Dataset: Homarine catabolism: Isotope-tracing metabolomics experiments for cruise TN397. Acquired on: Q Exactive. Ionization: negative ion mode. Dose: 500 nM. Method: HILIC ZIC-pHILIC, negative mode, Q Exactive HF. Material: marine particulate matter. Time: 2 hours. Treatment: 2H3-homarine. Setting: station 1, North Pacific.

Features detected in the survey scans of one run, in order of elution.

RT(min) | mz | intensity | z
4.79 | 119.0434 | 6.6e4 | -
4.79 | 148.0701 | 5.8e4 | -
4.79 | 226.1095 | 5.3e4 | -
4.80 | 156.0559 | 1.2e5 | -
4.80 | 215.0935 | 5.2e4 | -
4.80 | 215.0684 | 4.0e4 | -
4.82 | 61.0270 | 1.2e5 | -
4.82 | 96.0444 | 1.0e5 | -
4.82 | 230.1046 | 8.7e4 | -
4.82 | 189.0889 | 7.9e4 | -
4.82 | 243.0997 | 6.8e4 | -
4.82 | 200.0573 | 6.7e4 | -
4.82 | 147.0556 | 6.2e4 | -
4.82 | 97.0509 | 5.8e4 | -
4.82 | 179.0933 | 5.7e4 | -
4.82 | 152.0822 | 5.6e4 | -
4.82 | 151.0505 | 5.6e4 | -
4.82 | 82.0480 | 5.3e4 | -
4.82 | 255.0999 | 5.2e4 | -
4.82 | 172.1213 | 4.9e4 | -
4.82 | 175.0984 | 4.8e4 | -
4.83 | 143.0354 | 1.1e5 | -
4.83 | 141.0660 | 5.9e4 | -
4.83 | 226.9648 | 5.5e4 | -
4.83 | 61.0431 | 5.3e4 | -
4.83 | 473.2826 | 4.4e4 | -
4.85 | 95.9750 | 9.0e4 | -
4.85 | 176.0935 | 6.6e4 | -
4.85 | 227.2016 | 5.0e4 | -
4.85 | 187.0981 | 4.7e4 | -
4.85 | 228.0696 | 4.2e4 | -
4.86 | 168.0770 | 5.5e4 | -
4.86 | 124.0587 | 4.7e4 | -
4.88 | 149.0541 | 5.8e4 | -
4.89 | 124.0514 | 4.1e5 | 1
4.89 | 115.0139 | 5.2e4 | -
4.89 | 223.0735 | 4.8e4 | -
4.89 | 132.0194 | 4.7e4 | -
4.89 | 182.0466 | 4.6e4 | -
4.92 | 105.9824 | 7.2e4 | -
